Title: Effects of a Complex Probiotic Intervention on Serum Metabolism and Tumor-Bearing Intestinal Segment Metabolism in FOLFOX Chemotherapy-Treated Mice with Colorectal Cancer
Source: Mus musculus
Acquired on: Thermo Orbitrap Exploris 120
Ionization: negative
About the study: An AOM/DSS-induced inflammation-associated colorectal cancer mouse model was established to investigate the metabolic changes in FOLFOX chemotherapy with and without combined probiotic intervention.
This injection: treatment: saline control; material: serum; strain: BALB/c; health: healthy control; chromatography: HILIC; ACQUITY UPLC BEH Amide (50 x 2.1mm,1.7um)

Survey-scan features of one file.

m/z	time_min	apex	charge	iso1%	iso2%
237.108	0.10	2.3e4	-	-	-
366.880	0.11	2.3e4	-	-	-
298.114	0.13	2.1e4	-	-	-
360.945	0.14	2.1e4	-	-	-
252.969	0.14	2.1e4	-	-	-
651.722	0.15	2.2e4	-	-	-
283.067	0.19	1.2e6	-	-	-
248.972	0.19	2.1e5	-	-	-
263.000	0.22	1.7e6	-	-	-
367.047	0.23	1.9e6	-	-	-
213.148	0.23	1.6e6	-	-	-
309.173	0.23	1.5e6	-	-	-
291.035	0.23	1.0e6	-	-	-
495.311	0.24	1.4e6	-	-	-
253.017	0.25	1.8e6	-	-	-
497.328	0.26	1.3e6	-	-	-
261.006	0.26	1.1e6	-	-	-
199.169	0.32	1.2e6	-	-	-
1090.833	0.34	1.8e6	1	72	-
1063.808	0.35	1.8e6	-	-	-
73.029	0.35	1.2e6	-	-	-
451.268	0.35	1.2e6	-	-	-
1114.836	0.35	1.0e6	-	-	-
597.427	0.36	1.2e6	-	-	-
182.045	0.37	1.9e6	-	-	-
1112.821	0.37	1.8e6	-	-	-
335.078	0.37	1.4e6	-	-	-
70.312	0.37	1.2e6	-	-	-
317.248	0.37	1.1e6	-	-	-
121.029	0.37	6.1e5	-	-	-
465.303	0.38	1.9e6	-	-	-
645.426	0.38	1.8e6	-	-	-
599.442	0.38	1.3e6	-	-	-
161.045	0.38	1.2e6	-	-	-
148.040	0.39	1.6e6	-	-	-
265.217	0.39	1.5e6	-	-	-
205.034	0.42	1.8e6	-	-	-
116.928	0.43	1.3e6	-	-	-
309.205	0.43	1.2e6	-	-	-
285.242	0.43	1.0e6	-	-	-
323.258	0.43	1.0e6	-	-	-
914.643	0.44	1.8e6	-	-	-
886.614	0.44	1.7e6	-	-	-
333.206	0.44	1.5e6	-	-	-
211.058	0.44	1.4e6	-	-	-
505.424	0.44	1.3e6	-	-	-
263.164	0.44	1.3e6	-	-	-
499.377	0.44	1.3e6	-	-	-
479.410	0.44	7.8e5	-	-	-
447.346	0.45	1.7e6	1	32	-
445.331	0.45	1.6e6	1	28	-
475.378	0.45	1.5e6	1	34	-
267.159	0.45	1.2e6	-	-	-
247.082	0.45	1.1e6	-	-	-
549.393	0.45	6.5e5	-	-	-
119.016	0.45	5.5e5	-	-	-
99.008	0.45	3.5e5	-	-	-
155.107	0.46	1.0e6	-	-	-
76.970	0.46	4.3e5	-	-	-
793.538	0.46	3.5e5	-	-	-
155.061	0.46	2.8e5	-	-	-
377.059	0.47	1.4e6	-	-	-
429.299	0.47	1.3e6	-	-	-
379.057	0.47	1.2e6	-	-	-
78.921	0.47	8.0e5	-	-	-
783.479	0.47	7.7e5	1	38	-
233.931	0.47	7.5e5	-	-	-
737.556	0.47	6.3e5	-	-	-
581.320	0.47	4.9e5	-	-	-
365.267	0.47	4.8e5	-	-	-
141.091	0.47	4.7e5	-	-	-
242.048	0.47	4.5e5	-	-	-
641.392	0.47	4.3e5	-	-	-
865.640	0.47	3.9e5	-	-	-
904.614	0.47	3.8e5	-	-	-
284.960	0.47	3.4e5	-	-	-
375.603	0.47	3.0e5	-	-	-
836.477	0.48	1.7e6	1	40	107
864.508	0.48	1.7e6	1	50	-
271.976	0.48	1.7e6	-	-	-
357.154	0.48	1.6e6	-	-	-
160.842	0.48	1.5e6	-	-	-
184.822	0.48	1.5e6	-	-	-
273.974	0.48	1.5e6	-	-	-
180.826	0.48	1.3e6	-	-	-
959.608	0.48	1.3e6	1	57	-
987.640	0.48	1.3e6	1	62	-
174.055	0.48	1.1e6	-	-	-
215.164	0.48	1.1e6	-	-	-
529.424	0.48	1.1e6	1	33	-
178.843	0.48	1.0e6	-	-	-
180.841	0.48	1.0e6	-	-	-
198.798	0.48	1.0e6	3	30	-
140.919	0.48	8.6e5	-	-	-
840.493	0.48	8.6e5	1	45	-
142.917	0.48	8.4e5	-	-	-
158.844	0.48	8.3e5	-	-	-
709.523	0.48	8.0e5	-	-	-
419.315	0.48	7.8e5	-	-	-
162.840	0.48	7.5e5	-	-	-
